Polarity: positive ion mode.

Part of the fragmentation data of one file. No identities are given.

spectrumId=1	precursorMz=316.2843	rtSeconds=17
Peak, ProductMz, INTENSITY
1, 83.5939, 54
2, 85.1728, 54
3, 110.4419, 61
4, 220.7026, 100
//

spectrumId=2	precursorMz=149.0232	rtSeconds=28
Peak, ProductMz, INTENSITY
1, 121.0283, 10
2, 149.0233, 100
//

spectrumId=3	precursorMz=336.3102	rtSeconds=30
Peak, ProductMz, INTENSITY
1, 89.0595, 100
2, 216.7944, 81
3, 230.0822, 79
4, 291.2544, 81
5, 306.1060, 76
//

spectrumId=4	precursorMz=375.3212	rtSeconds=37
Peak, ProductMz, INTENSITY
1, 81.0642, 62
2, 92.1958, 52
3, 107.0848, 59
4, 173.1161, 66
5, 220.7312, 100
//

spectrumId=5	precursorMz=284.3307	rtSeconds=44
Peak, ProductMz, INTENSITY
1, 60.0810, 2
2, 215.4184, 1
3, 284.3308, 100
//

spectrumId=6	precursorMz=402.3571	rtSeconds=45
Peak, ProductMz, INTENSITY
1, 283.2628, 100
2, 402.3575, 42
//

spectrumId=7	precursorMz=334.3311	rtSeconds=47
Peak, ProductMz, INTENSITY
1, 66.3370, 9
2, 84.1745, 10
3, 97.3423, 12
4, 111.8477, 10
5, 118.2606, 11
6, 150.0253, 10
7, 152.6328, 12
8, 215.1186, 100
9, 283.4446, 10
//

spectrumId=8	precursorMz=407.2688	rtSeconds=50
Peak, ProductMz, INTENSITY
1, 72.3169, 50
2, 108.5184, 42
3, 118.1452, 44
4, 135.7161, 44
5, 212.3649, 40
6, 220.6961, 100
7, 376.2272, 42
8, 405.0533, 47
//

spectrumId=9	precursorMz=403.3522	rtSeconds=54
Peak, ProductMz, INTENSITY
1, 94.9178, 10
2, 103.0014, 13
3, 171.1372, 100
4, 322.1958, 12
//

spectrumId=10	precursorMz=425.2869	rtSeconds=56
Peak, ProductMz, INTENSITY
1, 75.3745, 2
2, 80.9494, 2
3, 102.4134, 2
4, 109.0463, 2
5, 220.6940, 5
6, 425.2866, 100
//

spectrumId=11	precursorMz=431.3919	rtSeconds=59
Peak, ProductMz, INTENSITY
1, 85.0284, 100
2, 147.1209, 3
3, 267.2676, 3
4, 369.2995, 9
5, 431.3919, 50
//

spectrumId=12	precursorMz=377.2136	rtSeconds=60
Peak, ProductMz, INTENSITY
1, 362.1901, 100
2, 377.2133, 45
//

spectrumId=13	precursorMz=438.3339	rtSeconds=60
Peak, ProductMz, INTENSITY
1, 71.0492, 56
2, 98.9842, 95
3, 169.0260, 100
//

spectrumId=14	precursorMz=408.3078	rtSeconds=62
Peak, ProductMz, INTENSITY
1, 81.0185, 96
2, 89.0597, 15
3, 94.0264, 31
4, 150.0891, 12
5, 164.1045, 16
6, 178.1200, 13
7, 206.1514, 17
8, 221.1747, 45
9, 250.1776, 100
10, 266.1726, 26
//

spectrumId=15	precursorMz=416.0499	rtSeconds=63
Peak, ProductMz, INTENSITY
1, 88.0217, 24
2, 116.0529, 100
3, 119.0858, 2
4, 172.1154, 58
5, 416.0475, 12
//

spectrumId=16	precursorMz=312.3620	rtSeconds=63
Peak, ProductMz, INTENSITY
1, 60.0811, 2
2, 80.9480, 1
3, 312.3620, 100
//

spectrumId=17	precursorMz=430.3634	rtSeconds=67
Peak, ProductMz, INTENSITY
1, 311.2942, 100
//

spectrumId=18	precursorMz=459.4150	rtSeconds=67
Peak, ProductMz, INTENSITY
1, 74.0965, 100
//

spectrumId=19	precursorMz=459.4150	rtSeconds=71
Peak, ProductMz, INTENSITY
1, 74.0965, 100
//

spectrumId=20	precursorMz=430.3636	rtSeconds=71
Peak, ProductMz, INTENSITY
1, 138.0185, 17
2, 220.7009, 21
3, 311.2931, 100
//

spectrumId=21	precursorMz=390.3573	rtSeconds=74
Peak, ProductMz, INTENSITY
1, 80.9476, 21
2, 107.0918, 18
3, 164.1411, 18
4, 180.9809, 18
5, 215.8644, 100
6, 282.1874, 18
//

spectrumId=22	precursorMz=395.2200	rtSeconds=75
Peak, ProductMz, INTENSITY
1, 66.8981, 11
2, 159.9249, 13
3, 173.0104, 17
4, 174.9906, 15
5, 177.0046, 16
6, 189.0051, 55
7, 313.1689, 19
8, 331.1775, 100
9, 349.1888, 62
10, 367.2014, 13
//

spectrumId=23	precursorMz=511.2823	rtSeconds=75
Peak, ProductMz, INTENSITY
1, 101.0773, 3
2, 133.0860, 3
3, 142.9385, 100
4, 154.9805, 3
5, 155.8149, 2
//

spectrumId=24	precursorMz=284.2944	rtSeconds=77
Peak, ProductMz, INTENSITY
1, 116.1068, 1
2, 215.9306, 1
3, 284.2945, 100
//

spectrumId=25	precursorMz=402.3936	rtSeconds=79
Peak, ProductMz, INTENSITY
1, 72.1598, 24
2, 103.6476, 25
3, 111.5296, 24
4, 117.7449, 24
5, 148.5985, 25
6, 174.6386, 27
7, 200.5743, 24
8, 220.7218, 40
9, 283.2624, 100
//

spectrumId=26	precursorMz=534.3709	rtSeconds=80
Peak, ProductMz, INTENSITY
1, 265.0628, 11
2, 321.1245, 40
3, 377.1872, 100
4, 433.2497, 54
5, 489.3122, 64
//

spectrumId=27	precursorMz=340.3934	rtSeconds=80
Peak, ProductMz, INTENSITY
1, 60.0811, 2
2, 340.3934, 100
//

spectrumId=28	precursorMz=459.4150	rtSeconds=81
Peak, ProductMz, INTENSITY
1, 81.0701, 81
2, 95.0853, 94
3, 216.7491, 99
4, 219.7599, 79
5, 350.7382, 81
6, 430.4621, 100
//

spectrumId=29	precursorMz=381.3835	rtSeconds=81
Peak, ProductMz, INTENSITY
1, 135.1460, 95
2, 166.1723, 93
3, 181.1204, 100
//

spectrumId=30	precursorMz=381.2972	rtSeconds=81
Peak, ProductMz, INTENSITY
1, 110.2191, 1
2, 117.8185, 1
3, 132.1591, 1
4, 167.5865, 1
5, 216.8349, 7
6, 381.2973, 100
//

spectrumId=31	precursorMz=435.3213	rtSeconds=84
Peak, ProductMz, INTENSITY
1, 98.9841, 100
2, 132.1408, 42
3, 149.0233, 54
4, 384.4673, 44
//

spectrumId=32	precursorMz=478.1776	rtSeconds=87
Peak, ProductMz, INTENSITY
1, 73.0468, 20
2, 91.0574, 37
3, 223.0636, 46
4, 225.0428, 36
5, 239.0949, 34
6, 285.0093, 42
7, 297.0816, 27
8, 299.0613, 100
9, 355.0696, 85
10, 371.1008, 35
//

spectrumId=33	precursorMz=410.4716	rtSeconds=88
Peak, ProductMz, INTENSITY
1, 147.1277, 1
2, 363.2793, 2
3, 364.3588, 2
4, 365.3613, 9
5, 410.4718, 100
//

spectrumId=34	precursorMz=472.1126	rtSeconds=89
Peak, ProductMz, INTENSITY
1, 116.0529, 73
2, 172.1154, 100
3, 472.1099, 6
//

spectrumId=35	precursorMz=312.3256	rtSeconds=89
Peak, ProductMz, INTENSITY
1, 116.1070, 1
2, 312.3258, 100
//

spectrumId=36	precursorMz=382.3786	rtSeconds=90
Peak, ProductMz, INTENSITY
1, 65.8649, 28
2, 172.5589, 36
3, 180.5874, 27
4, 220.7328, 100
5, 260.0377, 26
//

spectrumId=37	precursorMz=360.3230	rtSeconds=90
Peak, ProductMz, INTENSITY
1, 220.7343, 1
2, 360.3232, 100
//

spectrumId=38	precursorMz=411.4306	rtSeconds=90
Peak, ProductMz, INTENSITY
1, 74.0965, 100
2, 138.5148, 3
3, 215.9153, 3
4, 220.7030, 5
5, 222.5322, 3
6, 338.4665, 3
//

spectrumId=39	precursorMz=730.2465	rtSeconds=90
Peak, ProductMz, INTENSITY
1, 65.2733, 74
2, 76.7111, 73
3, 83.4036, 88
4, 220.7116, 96
5, 224.0263, 100
6, 550.0377, 85
//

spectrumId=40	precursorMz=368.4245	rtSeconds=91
Peak, ProductMz, INTENSITY
1, 60.0810, 2
2, 368.4247, 100
//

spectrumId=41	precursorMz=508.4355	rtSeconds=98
Peak, ProductMz, INTENSITY
1, 74.0964, 100
2, 98.9841, 3
//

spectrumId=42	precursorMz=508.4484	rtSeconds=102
Peak, ProductMz, INTENSITY
1, 74.0964, 100
2, 98.9841, 3
//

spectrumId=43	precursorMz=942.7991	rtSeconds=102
Peak, ProductMz, INTENSITY
1, 74.0965, 100
2, 98.9845, 3
//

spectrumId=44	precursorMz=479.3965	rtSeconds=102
Peak, ProductMz, INTENSITY
1, 71.0856, 16
2, 98.9842, 100
3, 113.1327, 3
//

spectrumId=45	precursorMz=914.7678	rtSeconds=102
Peak, ProductMz, INTENSITY
1, 71.0855, 17
2, 98.9842, 100
3, 113.1325, 4
4, 323.2343, 3
5, 435.3594, 4
//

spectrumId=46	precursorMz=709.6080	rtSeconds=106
Peak, ProductMz, INTENSITY
1, 124.9998, 3
2, 192.1235, 100
//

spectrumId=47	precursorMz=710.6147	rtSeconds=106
Peak, ProductMz, INTENSITY
1, 124.9998, 3
2, 193.1298, 100
//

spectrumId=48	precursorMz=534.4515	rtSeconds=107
Peak, ProductMz, INTENSITY
1, 74.0965, 100
2, 243.2269, 5
3, 266.2147, 6
4, 404.4770, 6
//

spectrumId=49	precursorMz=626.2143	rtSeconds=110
Peak, ProductMz, INTENSITY
1, 73.0468, 30
2, 91.0574, 49
3, 223.0635, 48
4, 225.0429, 31
5, 285.0093, 42
6, 299.0615, 100
7, 355.0696, 90
8, 359.0280, 34
9, 371.1006, 37
10, 429.0885, 21
//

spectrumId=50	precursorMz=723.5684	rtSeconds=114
Peak, ProductMz, INTENSITY
1, 86.0964, 5
2, 184.0733, 100
//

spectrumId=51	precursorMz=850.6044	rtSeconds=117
Peak, ProductMz, INTENSITY
1, 86.0964, 4
2, 184.0733, 100
//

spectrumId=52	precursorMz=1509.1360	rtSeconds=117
Peak, ProductMz, INTENSITY
1, 86.0964, 5
2, 184.0732, 100
//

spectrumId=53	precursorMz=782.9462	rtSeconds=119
Peak, ProductMz, INTENSITY
1, 86.0965, 10
2, 124.9999, 4
3, 184.0734, 100
//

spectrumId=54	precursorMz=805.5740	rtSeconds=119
Peak, ProductMz, INTENSITY
1, 86.0965, 33
2, 87.0999, 4
3, 146.9817, 100
4, 147.9856, 4
5, 184.0733, 62
6, 185.0772, 9
7, 466.2420, 4
8, 600.5063, 18
9, 621.4831, 11
10, 622.4883, 47
//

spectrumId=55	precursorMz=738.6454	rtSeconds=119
Peak, ProductMz, INTENSITY
1, 95.1530, 4
2, 193.1299, 100
//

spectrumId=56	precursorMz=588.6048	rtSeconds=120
Peak, ProductMz, INTENSITY
1, 100.9969, 4
2, 141.0733, 4
3, 259.3123, 8
4, 271.3126, 100
5, 289.3228, 16
6, 328.9059, 4
//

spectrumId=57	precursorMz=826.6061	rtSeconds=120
Peak, ProductMz, INTENSITY
1, 86.0965, 3
2, 184.0733, 100
//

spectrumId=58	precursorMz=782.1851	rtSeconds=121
Peak, ProductMz, INTENSITY
1, 86.0965, 5
2, 184.0734, 100
//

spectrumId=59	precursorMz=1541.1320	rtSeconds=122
Peak, ProductMz, INTENSITY
1, 86.0965, 6
2, 124.9998, 2
3, 184.0733, 100
4, 185.0768, 6
//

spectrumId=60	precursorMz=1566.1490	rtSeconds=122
Peak, ProductMz, INTENSITY
1, 86.0964, 6
2, 184.0733, 100
3, 198.0891, 2
//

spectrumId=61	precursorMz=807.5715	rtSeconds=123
Peak, ProductMz, INTENSITY
1, 86.0965, 7
2, 125.0001, 3
3, 146.9817, 3
4, 184.0734, 100
5, 185.0770, 14
//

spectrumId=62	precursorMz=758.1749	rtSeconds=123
Peak, ProductMz, INTENSITY
1, 86.0965, 7
2, 124.9998, 4
3, 184.0733, 100
//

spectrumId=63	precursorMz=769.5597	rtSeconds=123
Peak, ProductMz, INTENSITY
1, 86.0965, 15
2, 146.9818, 20
3, 184.0734, 100
4, 185.0765, 2
5, 502.3308, 2
6, 575.5018, 3
7, 597.4851, 11
8, 721.4787, 9
9, 758.5699, 13
10, 759.5719, 3
//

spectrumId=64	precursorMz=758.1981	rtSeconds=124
Peak, ProductMz, INTENSITY
1, 86.0965, 9
2, 124.9999, 4
3, 184.0734, 100
//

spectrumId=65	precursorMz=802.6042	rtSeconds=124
Peak, ProductMz, INTENSITY
1, 86.0965, 5
2, 184.0734, 100
//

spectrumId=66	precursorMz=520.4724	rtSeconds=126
Peak, ProductMz, INTENSITY
1, 386.8390, 31
2, 404.8499, 100
3, 407.8468, 32
4, 417.8587, 30
5, 431.8260, 29
6, 445.8526, 31
7, 448.8492, 23
8, 449.8436, 23
9, 462.8555, 42
10, 476.8711, 61
//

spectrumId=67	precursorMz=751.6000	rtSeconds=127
Peak, ProductMz, INTENSITY
1, 86.0965, 4
2, 184.0733, 100
//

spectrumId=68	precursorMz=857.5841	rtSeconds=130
Peak, ProductMz, INTENSITY
1, 71.0730, 4
2, 86.0964, 40
3, 146.9817, 87
4, 147.9848, 4
5, 513.2341, 4
6, 514.2391, 4
7, 652.5370, 15
8, 673.5164, 21
9, 674.5195, 100
10, 798.5143, 5
//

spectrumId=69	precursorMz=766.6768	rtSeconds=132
Peak, ProductMz, INTENSITY
1, 124.9999, 3
2, 193.1299, 100
//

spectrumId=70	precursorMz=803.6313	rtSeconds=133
Peak, ProductMz, INTENSITY
1, 86.0965, 5
2, 184.0733, 100
//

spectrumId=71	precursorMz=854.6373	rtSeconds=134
Peak, ProductMz, INTENSITY
1, 86.0964, 4
2, 184.0734, 100
//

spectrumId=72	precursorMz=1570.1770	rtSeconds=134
Peak, ProductMz, INTENSITY
1, 60.0810, 2
2, 86.0965, 12
3, 124.9998, 5
4, 184.0733, 100
5, 760.5847, 6
6, 810.5998, 5
//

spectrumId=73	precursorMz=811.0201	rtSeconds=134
Peak, ProductMz, INTENSITY
1, 60.0810, 2
2, 86.0964, 11
3, 124.9998, 6
4, 184.0733, 100
//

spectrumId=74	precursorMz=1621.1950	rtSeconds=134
Peak, ProductMz, INTENSITY
1, 86.0964, 6
2, 124.9997, 2
3, 184.0732, 100
4, 185.0766, 6
//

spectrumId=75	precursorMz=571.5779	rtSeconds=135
Peak, ProductMz, INTENSITY
1, 82.0652, 2
2, 259.3121, 10
3, 271.3122, 100
4, 289.3228, 14
5, 535.5583, 4
6, 553.5681, 14
//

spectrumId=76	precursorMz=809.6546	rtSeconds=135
Peak, ProductMz, INTENSITY
1, 60.0810, 2
2, 86.0964, 9
3, 124.9999, 4
4, 146.9811, 2
5, 184.0733, 100
//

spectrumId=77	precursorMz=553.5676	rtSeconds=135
Peak, ProductMz, INTENSITY
1, 82.0652, 3
2, 259.3124, 10
3, 271.3123, 100
4, 289.3228, 15
5, 535.5595, 3
6, 553.5684, 13
//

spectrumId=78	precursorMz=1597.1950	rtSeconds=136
Peak, ProductMz, INTENSITY
1, 86.0964, 6
2, 124.9997, 2
3, 184.0732, 100
4, 185.0767, 6
5, 198.0889, 2
//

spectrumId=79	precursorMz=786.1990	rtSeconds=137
Peak, ProductMz, INTENSITY
1, 86.0965, 9
2, 124.9998, 4
3, 184.0733, 100
//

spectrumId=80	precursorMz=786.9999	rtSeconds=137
Peak, ProductMz, INTENSITY
1, 86.0965, 8
2, 124.9999, 3
3, 184.0734, 100
//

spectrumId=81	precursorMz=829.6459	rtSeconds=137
Peak, ProductMz, INTENSITY
1, 60.0809, 2
2, 86.0964, 9
3, 124.9998, 4
4, 184.0733, 100
5, 829.6468, 5
//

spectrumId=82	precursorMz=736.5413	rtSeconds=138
Peak, ProductMz, INTENSITY
1, 74.0964, 100
//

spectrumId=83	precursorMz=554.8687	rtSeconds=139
Peak, ProductMz, INTENSITY
1, 318.7910, 66
2, 336.8027, 77
3, 381.7998, 50
4, 408.7866, 48
5, 426.7972, 100
6, 450.8345, 50
7, 471.7976, 38
8, 489.8053, 76
9, 495.8331, 56
10, 513.8448, 42
//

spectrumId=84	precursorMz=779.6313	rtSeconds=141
Peak, ProductMz, INTENSITY
1, 86.0965, 4
2, 184.0733, 100
//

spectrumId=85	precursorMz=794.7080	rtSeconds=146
Peak, ProductMz, INTENSITY
1, 95.1530, 4
2, 193.1298, 100
//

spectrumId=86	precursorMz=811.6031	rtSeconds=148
Peak, ProductMz, INTENSITY
1, 86.0964, 6
2, 146.9817, 5
3, 184.0733, 100
//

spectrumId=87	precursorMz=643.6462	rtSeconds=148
Peak, ProductMz, INTENSITY
1, 259.3115, 9
2, 270.3058, 10
3, 271.3122, 100
4, 289.3233, 12
5, 563.5879, 7
6, 580.5913, 4
7, 581.5984, 38
//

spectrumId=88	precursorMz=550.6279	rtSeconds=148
Peak, ProductMz, INTENSITY
1, 298.3464, 3
2, 550.6286, 100
//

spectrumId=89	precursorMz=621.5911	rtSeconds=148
Peak, ProductMz, INTENSITY
1, 205.2121, 1
2, 215.0553, 2
3, 215.0806, 4
4, 403.4897, 1
5, 621.5919, 100
//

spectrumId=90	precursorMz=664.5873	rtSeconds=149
Peak, ProductMz, INTENSITY
1, 342.0878, 65
2, 345.8811, 60
3, 552.3237, 62
4, 608.3932, 100
//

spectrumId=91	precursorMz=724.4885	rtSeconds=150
Peak, ProductMz, INTENSITY
1, 184.0728, 4
2, 311.2949, 3
3, 315.8369, 3
4, 343.0030, 3
5, 343.0526, 3
6, 399.1168, 14
7, 455.1787, 32
8, 511.2426, 100
9, 567.3070, 30
10, 623.3650, 16
//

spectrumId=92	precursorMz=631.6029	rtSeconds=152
Peak, ProductMz, INTENSITY
1, 96.3847, 44
2, 103.6002, 43
3, 118.1159, 42
4, 220.7109, 100
5, 227.6840, 46
6, 267.9831, 47
//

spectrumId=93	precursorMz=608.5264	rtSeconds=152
Peak, ProductMz, INTENSITY
1, 316.2891, 2
2, 332.3199, 1
3, 338.2710, 1
4, 608.5270, 100
//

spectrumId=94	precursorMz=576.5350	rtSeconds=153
Peak, ProductMz, INTENSITY
1, 60.1455, 65
2, 94.0631, 60
3, 127.2195, 68
4, 191.2638, 63
5, 220.7134, 100
6, 276.5822, 57
7, 460.4407, 64
//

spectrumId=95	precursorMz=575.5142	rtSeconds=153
Peak, ProductMz, INTENSITY
1, 64.2004, 73
2, 139.3594, 77
3, 148.1781, 83
4, 220.6869, 100
5, 227.4888, 79
//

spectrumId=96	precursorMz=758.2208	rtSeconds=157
Peak, ProductMz, INTENSITY
1, 91.0574, 35
2, 149.0449, 17
3, 167.0554, 44
4, 225.0429, 24
5, 239.0947, 31
6, 299.0615, 100
7, 344.9760, 20
8, 355.0698, 20
9, 359.0281, 67
10, 415.0363, 23
//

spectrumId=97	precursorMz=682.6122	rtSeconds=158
Peak, ProductMz, INTENSITY
1, 82.1148, 77
2, 108.1255, 86
3, 118.0909, 92
4, 123.0496, 86
5, 127.8384, 81
6, 245.2026, 93
7, 387.9832, 96
8, 607.8922, 100
//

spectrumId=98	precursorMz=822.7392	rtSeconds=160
Peak, ProductMz, INTENSITY
1, 95.1530, 5
2, 193.1298, 100
//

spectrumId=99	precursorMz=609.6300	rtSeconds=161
Peak, ProductMz, INTENSITY
1, 259.3123, 12
2, 270.3062, 2
3, 271.3122, 100
4, 289.3228, 18
//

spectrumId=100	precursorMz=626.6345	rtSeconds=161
Peak, ProductMz, INTENSITY
1, 258.3064, 11
2, 270.3061, 100
3, 288.3166, 16
//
